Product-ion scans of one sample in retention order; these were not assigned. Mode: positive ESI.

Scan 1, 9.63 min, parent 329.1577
(77.0047;7)
(109.0658;7)
(121.1006;8)
(147.1134;7)
(159.9803;6)
(202.8910;6)
(206.1483;8)
(208.9560;5)
(220.8998;6)
(240.8791;6)
(281.1600;6)
(282.2744;6)
(284.0887;5)
(300.1647;6)
(300.2611;6)
(304.1426;8)
(310.3136;27)
(327.2424;9)
(329.1556;100)

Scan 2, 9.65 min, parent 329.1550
(127.0729;5)
(162.9066;8)
(174.9920;5)
(181.9193;5)
(182.1388;5)
(199.9183;7)
(211.8843;5)
(236.7671;7)
(240.9629;5)
(253.1376;6)
(253.9064;8)
(264.8850;7)
(272.1315;5)
(288.9749;6)
(290.0414;7)
(298.8482;10)
(304.9322;8)
(310.3095;7)
(311.3186;5)
(327.2163;7)
(327.3365;10)
(329.1587;100)

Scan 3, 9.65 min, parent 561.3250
(87.0497;7)
(99.0820;6)
(117.0900;9)
(140.9641;8)
(169.1224;6)
(277.1776;5)
(281.3023;8)
(282.2799;25)
(309.3187;5)
(310.3093;26)
(315.0897;5)
(327.3380;7)
(331.1924;5)
(353.2245;5)
(361.2412;6)
(363.1671;6)
(378.2573;5)
(411.2688;9)
(457.2778;13)
(462.2332;5)
(469.3156;5)
(515.3178;7)
(515.3669;5)
(520.9870;5)
(559.2800;6)
(559.3821;90)
(559.5217;10)
(561.3230;100)

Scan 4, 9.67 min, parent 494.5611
(75.0546;2)
(83.0768;2)
(87.0461;4)
(101.0714;2)
(158.1228;2)
(162.9066;2)
(177.1106;2)
(184.1073;3)
(220.2203;3)
(224.9235;2)
(250.1506;3)
(325.1770;2)
(325.3281;2)
(326.8716;2)
(327.3466;2)
(329.1627;2)
(329.8174;2)
(345.2077;3)
(347.8287;2)
(377.2220;2)
(435.3593;2)
(439.8469;6)
(451.4066;2)
(474.0326;3)
(477.8258;2)
(487.3289;2)
(491.0057;2)
(494.5654;100)

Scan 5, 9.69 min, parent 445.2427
(80.9468;4)
(123.1187;4)
(125.0311;4)
(149.0244;4)
(184.0467;5)
(199.0647;5)
(205.1935;6)
(226.0440;4)
(227.1357;4)
(243.9070;6)
(278.2603;6)
(280.1933;4)
(359.0263;5)
(399.2394;16)
(443.0358;4)
(443.2307;5)
(443.2631;14)
(443.3068;15)
(443.3369;23)
(445.2378;100)

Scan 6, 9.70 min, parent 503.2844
(81.0295;4)
(101.0057;5)
(123.1122;3)
(126.0672;4)
(191.0023;4)
(191.9080;3)
(195.1007;5)
(237.1951;4)
(241.1041;5)
(255.0991;3)
(269.1588;4)
(325.1459;4)
(337.1082;4)
(341.2085;4)
(342.2003;4)
(393.1765;5)
(400.2340;4)
(436.3264;4)
(443.3367;4)
(455.2676;4)
(457.2841;10)
(464.1253;5)
(483.9048;3)
(489.4201;4)
(492.6540;4)
(501.2118;4)
(501.3709;18)
(503.2822;100)

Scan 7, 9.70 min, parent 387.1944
(155.8341;3)
(171.9533;5)
(175.1383;5)
(190.0915;5)
(221.0793;3)
(222.1437;5)
(274.0151;6)
(284.1483;5)
(290.2023;4)
(295.1904;3)
(324.3299;3)
(339.3387;5)
(341.1885;8)
(342.1951;4)
(342.9037;4)
(345.8923;3)
(379.8328;5)
(384.3907;3)
(385.1970;5)
(385.2570;56)
(385.3643;4)
(387.1994;100)

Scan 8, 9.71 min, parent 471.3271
(120.0885;8)
(137.1337;8)
(147.1033;10)
(187.0421;7)
(217.0184;6)
(218.9217;5)
(219.1004;7)
(221.9099;10)
(236.0680;6)
(239.9148;6)
(260.8356;7)
(280.1502;7)
(302.2527;5)
(305.0238;8)
(356.2399;8)
(377.2164;6)
(406.0427;8)
(412.3063;5)
(425.2551;9)
(468.5409;5)
(469.3079;6)
(471.3271;100)

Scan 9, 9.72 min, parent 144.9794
(84.9600;5)
(121.9659;100)
(131.9626;14)
(144.9798;30)

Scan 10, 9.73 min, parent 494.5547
(87.0438;48)
(91.0537;54)
(110.1055;50)
(117.0914;48)
(119.0857;50)
(164.9207;54)
(210.1997;79)
(239.1080;38)
(250.1749;46)
(256.2633;48)
(270.3154;42)
(288.8159;50)
(331.1766;44)
(347.1958;50)
(391.2939;35)
(398.2476;100)
(399.7528;31)
(415.2782;60)
(427.1408;44)
(437.2589;46)
(438.1943;58)
(451.3569;56)
(477.4654;35)
(488.0726;37)
(492.2823;56)

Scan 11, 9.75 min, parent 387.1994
(162.0932;3)
(174.0552;5)
(180.8683;4)
(226.7463;3)
(230.1147;6)
(234.1239;2)
(243.2178;3)
(252.9924;3)
(283.1475;2)
(287.1548;2)
(320.8695;3)
(334.8364;4)
(339.3469;6)
(341.1956;5)
(342.2108;5)
(343.2054;2)
(372.1922;4)
(385.0577;5)
(385.1802;7)
(385.2587;34)
(385.2928;8)
(387.2009;100)

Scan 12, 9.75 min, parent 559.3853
(87.0427;23)
(90.9748;40)
(117.0890;97)
(131.0372;23)
(154.0755;27)
(156.0277;22)
(158.9627;20)
(159.1004;26)
(175.1260;20)
(190.9142;37)
(203.1307;100)
(208.9103;20)
(222.0169;19)
(249.1391;26)
(250.9361;21)
(364.9716;21)
(367.9832;19)
(371.2202;22)
(393.2162;19)
(457.2818;30)
(460.4289;34)
(469.2974;22)
(469.3359;22)
(498.1786;26)
(515.3182;75)
(541.4804;32)
(556.8692;23)
(557.4259;22)

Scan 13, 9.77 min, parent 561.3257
(88.0493;4)
(99.0422;4)
(101.0988;5)
(117.0893;5)
(169.0272;4)
(175.1326;5)
(183.0620;4)
(190.9032;8)
(243.1942;5)
(267.0595;5)
(282.2832;16)
(283.2844;4)
(285.1332;4)
(309.3302;6)
(310.3097;10)
(313.8112;4)
(321.0354;4)
(394.8938;4)
(397.2505;4)
(399.2651;4)
(429.2874;6)
(469.3185;4)
(502.1657;4)
(515.3074;8)
(559.1253;5)
(559.3825;68)
(559.5156;31)
(561.3258;100)

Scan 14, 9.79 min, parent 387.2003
(161.0205;6)
(172.0526;5)
(177.0598;5)
(184.8919;5)
(218.8858;9)
(220.0996;4)
(220.9459;4)
(283.1213;5)
(299.0741;5)
(304.9635;6)
(322.3090;5)
(325.1069;6)
(327.0894;7)
(331.1739;5)
(339.3408;10)
(340.3386;7)
(341.2011;6)
(342.1981;7)
(351.0755;4)
(362.8648;4)
(370.3108;4)
(383.6679;4)
(385.2038;4)
(385.2582;37)
(385.2935;13)
(387.1974;100)

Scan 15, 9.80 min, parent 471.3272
(81.0739;3)
(124.0124;3)
(131.9436;6)
(153.0037;3)
(168.9680;5)
(184.0501;3)
(189.1606;5)
(191.1241;3)
(197.0787;5)
(238.9156;4)
(245.1554;6)
(283.1818;4)
(303.0071;3)
(307.1064;5)
(311.3057;4)
(334.1927;4)
(411.1655;4)
(423.3240;3)
(424.1271;3)
(446.0524;3)
(448.1345;4)
(454.9605;3)
(463.7834;3)
(468.4203;7)
(468.5341;3)
(469.3301;8)
(469.3716;4)
(471.3336;100)

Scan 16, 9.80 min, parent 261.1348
(116.9705;6)
(135.1143;6)
(167.0195;9)
(193.8859;6)
(208.8818;5)
(216.2208;5)
(259.1104;8)
(261.1316;100)

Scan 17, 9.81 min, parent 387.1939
(88.0768;24)
(107.0555;22)
(108.0863;16)
(135.0474;18)
(150.1388;18)
(180.9792;16)
(190.9023;16)
(205.1596;19)
(250.9893;17)
(295.1920;16)
(321.3350;39)
(325.1768;22)
(338.3487;24)
(339.3481;15)
(340.3582;23)
(341.1892;40)
(385.2153;22)
(385.2617;100)
(385.3301;15)

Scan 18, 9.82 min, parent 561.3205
(82.9432;5)
(87.0479;8)
(171.1318;5)
(203.1192;4)
(251.1837;4)
(282.2790;12)
(299.3054;5)
(309.3225;4)
(310.3115;27)
(326.0402;4)
(334.9109;6)
(344.7027;5)
(356.3549;4)
(393.2079;4)
(420.2492;5)
(457.2955;5)
(477.0475;6)
(512.1210;5)
(514.4017;4)
(515.3112;7)
(531.2975;4)
(556.4286;4)
(558.3165;5)
(558.9045;6)
(559.1237;11)
(559.3807;100)
(559.5211;53)
(561.3264;94)

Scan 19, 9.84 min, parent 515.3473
(81.0322;33)
(89.0590;28)
(117.0893;51)
(159.1363;33)
(177.1111;28)
(181.9438;24)
(182.0194;37)
(195.1023;30)
(226.9294;49)
(233.9141;22)
(244.9046;38)
(248.0895;33)
(259.1108;29)
(276.1519;43)
(336.3834;36)
(347.1243;25)
(352.8026;39)
(366.1704;36)
(412.1438;26)
(427.8014;95)
(469.3244;46)
(469.3681;33)
(477.8194;29)
(485.7941;34)
(512.3554;33)
(512.4342;24)
(513.3409;100)
(513.4131;24)

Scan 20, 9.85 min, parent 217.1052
(133.9307;7)
(136.0359;11)
(155.1422;10)
(173.8680;5)
(194.0031;9)
(217.1059;100)

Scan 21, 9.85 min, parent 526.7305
(84.0430;7)
(151.1492;8)
(165.0238;8)
(173.0741;7)
(190.8992;100)
(191.9010;8)
(204.1848;10)
(208.8993;11)
(208.9179;18)
(209.9120;16)
(257.2635;7)
(263.1354;10)
(269.2756;10)
(284.1708;8)
(302.2122;11)
(343.1867;8)
(461.3152;8)
(463.3353;8)
(465.2402;9)
(484.2773;8)
(521.8318;10)
(523.5401;13)
(523.5963;33)
(524.2769;10)
(524.3409;8)
(524.3598;10)
(524.8350;9)
(525.1914;9)

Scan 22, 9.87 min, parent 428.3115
(85.0990;20)
(143.0813;15)
(209.1164;12)
(214.9857;15)
(256.2693;13)
(261.0673;23)
(265.0312;15)
(305.8315;11)
(308.2108;15)
(311.2939;28)
(320.7886;15)
(341.2461;13)
(346.1675;12)
(371.0273;24)
(375.2805;13)
(381.2876;20)
(410.9662;16)
(420.6900;13)
(424.2014;11)
(424.4829;11)
(426.3051;25)
(428.3063;100)

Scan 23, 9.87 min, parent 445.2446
(82.9412;4)
(90.9764;4)
(125.0968;4)
(147.1197;5)
(177.1177;3)
(199.9625;6)
(269.1914;5)
(298.2725;5)
(313.2128;3)
(336.1306;3)
(341.1911;8)
(353.2253;5)
(363.0585;5)
(364.9854;3)
(385.1400;4)
(387.1907;3)
(398.2476;3)
(399.1778;3)
(399.2516;8)
(429.0905;4)
(431.0846;3)
(443.1849;4)
(443.3305;49)
(445.2414;100)

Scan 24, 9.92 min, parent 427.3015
(90.9750;14)
(133.1010;4)
(179.9784;4)
(181.9470;7)
(190.9096;6)
(208.9120;7)
(218.0153;5)
(224.1074;5)
(229.0813;5)
(243.2555;4)
(243.7653;4)
(259.0630;5)
(273.0680;5)
(309.1715;3)
(311.2881;4)
(321.1671;5)
(326.8224;4)
(329.0702;5)
(340.3593;8)
(371.1629;4)
(424.4504;9)
(425.1309;4)
(425.1947;7)
(425.3810;6)
(425.4604;15)
(427.3045;100)

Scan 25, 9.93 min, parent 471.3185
(136.0029;71)
(137.0098;100)
(164.9198;63)
(184.0536;71)
(189.0263;80)
(242.8435;89)
(243.2881;77)
(245.0350;49)
(273.2065;83)
(295.2212;74)
(300.9972;46)
(302.0823;69)
(325.9411;49)
(339.2426;49)
(347.1887;71)
(359.0150;54)
(378.8500;89)
(391.8877;83)
(411.2997;66)
(421.9604;63)
(425.1244;66)
(468.3511;51)
(469.2162;74)
(469.2440;63)
(469.3237;54)
(469.3547;60)

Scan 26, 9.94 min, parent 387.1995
(133.0811;6)
(184.8958;4)
(190.8950;2)
(247.0048;3)
(275.2064;4)
(283.1515;4)
(303.0049;2)
(339.3488;3)
(341.1998;10)
(357.2011;3)
(385.1755;3)
(385.2093;2)
(385.2599;18)
(385.3502;2)
(387.2000;100)

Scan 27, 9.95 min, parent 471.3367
(85.1012;5)
(154.0177;6)
(162.0189;4)
(194.9899;5)
(213.0099;4)
(236.8778;10)
(253.8976;10)
(283.2478;3)
(302.0018;3)
(417.1214;5)
(427.2654;5)
(427.4310;5)
(430.9917;6)
(445.9695;3)
(451.3591;4)
(455.2981;4)
(469.3164;5)
(469.4422;5)
(471.3300;100)

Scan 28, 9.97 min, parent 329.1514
(113.0264;10)
(160.9830;5)
(235.8922;12)
(235.9532;5)
(258.2789;10)
(262.8836;8)
(264.7351;11)
(287.9089;6)
(310.3177;7)
(327.3298;6)
(327.3798;14)
(329.1558;100)

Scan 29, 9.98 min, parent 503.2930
(162.9053;17)
(167.9225;15)
(168.0403;17)
(176.9883;14)
(195.1264;20)
(259.1880;20)
(261.2013;15)
(282.9949;20)
(287.8466;20)
(298.9293;17)
(320.2056;15)
(332.9894;20)
(334.2235;21)
(342.4106;24)
(343.1341;13)
(387.2405;27)
(399.2267;57)
(420.9785;14)
(443.1606;13)
(455.1034;17)
(456.2955;17)
(457.2766;93)
(463.1965;16)
(479.0717;23)
(501.3346;100)

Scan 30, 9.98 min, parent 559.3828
(87.0451;5)
(121.0656;4)
(141.0322;5)
(146.9141;5)
(147.0046;3)
(190.9003;4)
(191.9081;4)
(217.1674;3)
(247.9695;3)
(255.0990;3)
(264.1788;5)
(270.2393;6)
(271.1189;4)
(280.2484;3)
(282.2733;4)
(302.0715;4)
(330.9491;3)
(333.1526;4)
(361.7765;4)
(371.2257;5)
(393.1969;4)
(454.1761;4)
(503.2436;3)
(513.3610;3)
(515.3244;12)
(516.3253;4)
(557.3899;8)
(559.3833;100)

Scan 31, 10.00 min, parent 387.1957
(80.9482;6)
(90.9800;3)
(107.9699;4)
(133.0856;4)
(133.9673;3)
(135.1129;4)
(177.1094;3)
(216.9357;4)
(220.9316;2)
(245.0494;4)
(269.0223;3)
(294.9419;4)
(310.8539;3)
(326.3341;2)
(328.0026;3)
(341.1944;14)
(350.3192;3)
(370.2379;4)
(385.2152;4)
(385.2535;29)
(385.3178;3)
(385.3847;5)
(387.1988;100)

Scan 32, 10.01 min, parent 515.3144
(81.0303;41)
(117.0820;33)
(168.9162;25)
(181.9515;72)
(190.8974;73)
(197.0129;33)
(208.9118;37)
(231.1065;35)
(252.8934;45)
(277.1053;41)
(289.1474;37)
(336.0637;33)
(337.2399;25)
(339.2074;28)
(348.1236;31)
(349.0765;31)
(349.2559;29)
(349.2864;37)
(350.8229;40)
(369.2287;31)
(395.1961;28)
(441.2660;29)
(451.0077;33)
(469.3133;36)
(512.3929;35)
(513.2602;35)
(513.4142;100)
(513.5101;55)

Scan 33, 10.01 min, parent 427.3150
(90.9762;100)
(122.1016;30)
(127.0733;19)
(151.1011;37)
(153.0284;33)
(164.0835;24)
(165.0928;21)
(177.1635;20)
(190.9017;58)
(201.0039;22)
(204.0891;47)
(205.0070;31)
(234.9754;31)
(256.2679;19)
(291.1309;21)
(300.7993;19)
(311.3032;24)
(333.1909;25)
(353.1195;19)
(357.1445;22)
(371.2347;23)
(373.2304;28)
(379.8358;28)
(381.2593;42)
(386.9827;25)
(425.2770;33)
(425.3355;19)
(425.4500;93)

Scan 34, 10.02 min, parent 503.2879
(80.9468;3)
(120.0106;3)
(146.0195;4)
(157.1196;6)
(165.8339;6)
(208.9158;3)
(247.1731;3)
(271.8674;4)
(299.1351;4)
(312.9832;4)
(319.1422;6)
(335.1032;9)
(336.9866;5)
(343.1755;6)
(368.9882;3)
(399.2327;4)
(445.2579;4)
(457.2730;18)
(458.7132;5)
(485.0196;5)
(495.8252;3)
(500.3437;4)
(501.3296;6)
(501.3759;11)
(501.4311;4)
(503.2873;100)

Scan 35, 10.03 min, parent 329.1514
(87.0443;66)
(95.0130;63)
(114.0897;49)
(118.9718;80)
(153.0927;73)
(157.0655;56)
(158.9612;63)
(160.2024;49)
(162.9043;73)
(162.9973;46)
(165.0497;63)
(169.1344;54)
(181.0840;59)
(181.9480;46)
(192.9150;59)
(198.8756;76)
(229.0889;41)
(229.1089;51)
(233.8993;61)
(283.1477;100)
(292.2056;54)
(307.2197;54)
(310.3130;39)
(327.1794;90)
(327.2164;54)
(327.3306;46)

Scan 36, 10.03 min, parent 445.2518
(89.0500;16)
(98.9838;14)
(107.9616;23)
(143.0899;18)
(181.9507;19)
(199.0903;24)
(208.0952;18)
(223.9867;20)
(225.1208;20)
(256.2545;17)
(256.9939;15)
(279.1962;16)
(287.1965;15)
(299.1331;21)
(341.1820;15)
(371.0498;16)
(399.1682;14)
(399.2324;50)
(400.1995;32)
(400.2380;22)
(400.2705;14)
(407.3288;22)
(425.0926;22)
(427.3499;22)
(442.2402;19)
(443.1818;13)
(443.2917;58)
(443.3351;100)

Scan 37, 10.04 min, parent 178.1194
(91.0538;8)
(119.0479;12)
(169.9604;12)
(178.1222;100)

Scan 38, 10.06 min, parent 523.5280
(90.9779;6)
(153.0495;7)
(158.9643;8)
(168.9180;6)
(190.9022;100)
(191.9121;11)
(242.2786;7)
(266.2927;9)
(268.2558;13)
(285.2907;11)
(291.2303;7)
(300.0717;6)
(304.1616;8)
(310.7068;10)
(312.3287;6)
(327.2087;6)
(343.2136;7)
(344.2758;8)
(346.9974;7)
(417.9619;9)
(422.9568;6)
(423.2725;8)
(480.9076;8)
(497.8458;6)
(504.7808;7)
(509.2693;6)
(509.4155;6)
(521.3182;11)

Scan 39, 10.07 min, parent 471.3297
(98.9191;5)
(115.0959;5)
(147.1210;6)
(185.0887;3)
(194.0514;5)
(207.2005;4)
(215.1026;3)
(259.0275;4)
(259.7927;3)
(305.0961;5)
(308.8947;4)
(313.2396;3)
(379.3142;4)
(380.3219;4)
(408.2353;5)
(468.3461;3)
(468.4746;7)
(469.2760;4)
(469.3568;9)
(469.4064;4)
(469.4379;7)
(471.3296;100)

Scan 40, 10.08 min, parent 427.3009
(82.9443;5)
(87.0426;2)
(90.9752;8)
(97.1043;3)
(158.9626;3)
(184.0136;3)
(258.9630;4)
(260.8309;3)
(270.1086;3)
(279.1172;3)
(320.9761;3)
(335.1772;4)
(336.3238;5)
(355.8285;3)
(373.1342;3)
(377.8808;3)
(384.2734;3)
(405.0049;2)
(406.0182;6)
(411.3062;5)
(425.2199;2)
(425.2788;2)
(425.3211;6)
(427.3013;100)

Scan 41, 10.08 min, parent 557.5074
(81.0300;16)
(87.0418;26)
(176.0356;24)
(177.1136;17)
(188.9058;19)
(203.1383;38)
(221.9442;17)
(261.1688;17)
(262.7856;16)
(285.0115;22)
(288.1245;20)
(303.0981;21)
(356.0685;17)
(364.2264;22)
(388.1227;24)
(391.1960;19)
(397.0356;15)
(399.9566;23)
(435.1577;25)
(469.3118;15)
(509.3964;15)
(515.3249;19)
(549.3253;20)
(554.3778;15)
(554.4114;32)
(555.3636;19)
(555.4341;42)
(557.5027;100)

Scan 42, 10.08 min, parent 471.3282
(81.0660;3)
(85.0201;3)
(95.0863;4)
(119.0908;8)
(137.1283;5)
(148.9815;6)
(158.8910;3)
(192.9806;7)
(225.0424;8)
(253.0681;3)
(332.2132;4)
(409.2807;4)
(428.9875;4)
(468.2664;3)
(468.3921;3)
(468.4250;8)
(468.5291;5)
(469.2310;4)
(469.3058;6)
(469.3640;3)
(469.4547;4)
(471.3291;100)

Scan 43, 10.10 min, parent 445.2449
(107.9551;3)
(107.9693;5)
(127.0745;5)
(149.1333;5)
(167.0504;4)
(187.1474;6)
(217.0871;3)
(220.0417;5)
(221.1843;3)
(223.0365;3)
(231.1744;4)
(239.8263;3)
(257.0269;4)
(277.0306;4)
(323.2265;3)
(333.1054;4)
(355.1986;4)
(356.3143;3)
(359.0299;4)
(369.2386;5)
(399.2443;14)
(400.2443;3)
(407.0145;3)
(443.2092;7)
(443.2475;5)
(443.2935;22)
(443.3330;40)
(445.2441;100)

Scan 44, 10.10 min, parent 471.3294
(109.1031;5)
(201.1616;5)
(212.2359;5)
(241.2354;4)
(241.9521;5)
(244.0750;4)
(277.2212;6)
(288.0102;5)
(300.8271;4)
(302.9694;4)
(306.9438;5)
(345.2013;3)
(378.2977;4)
(425.2861;3)
(468.3509;4)
(468.4225;8)
(468.9995;4)
(469.1424;3)
(469.1973;8)
(469.2586;6)
(469.3254;3)
(469.3733;3)
(469.4310;7)
(469.4666;9)
(471.3313;100)

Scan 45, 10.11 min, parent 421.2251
(82.9445;100)
(107.9691;54)
(109.1014;52)
(120.9635;48)
(190.9035;98)
(209.0404;61)
(223.1151;89)
(238.9926;50)
(244.9862;48)
(265.1772;67)
(273.1643;70)
(313.9393;63)
(321.1387;50)
(357.9897;43)
(364.1259;52)
(379.3082;41)
(387.1773;50)
(388.9818;39)
(389.9081;63)
(391.1944;37)
(395.9948;48)
(401.4138;39)
(405.3112;41)
(411.2351;72)
(416.9563;48)
(419.2218;41)
(419.2847;96)
(419.4114;41)

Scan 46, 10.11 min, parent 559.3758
(87.0431;3)
(115.0777;4)
(146.0941;3)
(158.9644;4)
(168.0768;3)
(177.1257;4)
(183.0591;4)
(222.9794;7)
(249.1952;4)
(268.8204;3)
(275.1546;3)
(293.1726;5)
(301.1717;4)
(346.9147;4)
(415.2432;4)
(420.2238;4)
(471.0403;3)
(513.3818;4)
(515.3121;10)
(515.3590;3)
(517.2696;4)
(523.3381;4)
(525.4696;4)
(532.3478;5)
(555.7475;4)
(557.3738;4)
(557.5029;16)
(559.3821;100)

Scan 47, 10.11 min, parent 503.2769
(80.9471;23)
(98.8522;17)
(188.9074;23)
(232.1146;32)
(287.1281;18)
(287.9639;20)
(320.9895;31)
(326.1352;25)
(329.0915;20)
(332.2118;19)
(335.2170;21)
(355.1295;24)
(357.1821;16)
(411.2803;16)
(412.2723;23)
(437.2314;39)
(441.3334;16)
(456.0023;21)
(457.2777;78)
(458.9613;29)
(463.8136;19)
(483.3539;28)
(499.9394;18)
(501.3506;100)

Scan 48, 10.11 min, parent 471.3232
(135.1164;55)
(137.1288;45)
(196.9563;42)
(205.1017;53)
(218.9412;36)
(219.0027;47)
(234.0835;58)
(252.8657;35)
(300.9328;38)
(315.0517;67)
(339.1539;36)
(340.2577;33)
(396.9316;31)
(399.3011;42)
(410.9987;47)
(428.2729;55)
(468.3484;49)
(468.3945;35)
(469.2184;80)
(469.2823;45)
(469.3359;100)

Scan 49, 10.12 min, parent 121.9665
(105.0718;6)
(107.0234;4)
(121.9669;100)

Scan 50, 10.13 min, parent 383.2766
(87.0453;21)
(113.0941;6)
(165.1664;5)
(175.0390;6)
(187.1347;5)
(219.2043;5)
(269.8625;4)
(321.1272;4)
(338.3495;8)
(339.2371;6)
(340.0634;9)
(361.2737;6)
(381.1996;5)
(381.2361;5)
(381.3249;14)
(383.2733;100)

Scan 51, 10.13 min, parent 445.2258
(80.9474;14)
(82.9413;15)
(107.9677;55)
(149.1364;14)
(184.0417;13)
(189.1247;12)
(217.1109;23)
(220.0352;20)
(252.0268;15)
(253.0363;14)
(295.1826;12)
(303.1562;15)
(371.1689;18)
(382.9609;23)
(386.4763;12)
(399.2374;100)
(400.2287;19)
(404.4987;26)
(408.1845;14)
(415.2365;12)
(429.0858;10)
(429.3177;19)
(443.2532;26)
(443.2981;67)
(443.3305;81)

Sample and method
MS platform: maXis
Study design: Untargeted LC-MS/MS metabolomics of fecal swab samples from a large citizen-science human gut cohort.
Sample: run type: blank
Data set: AmericanGut3K dataset
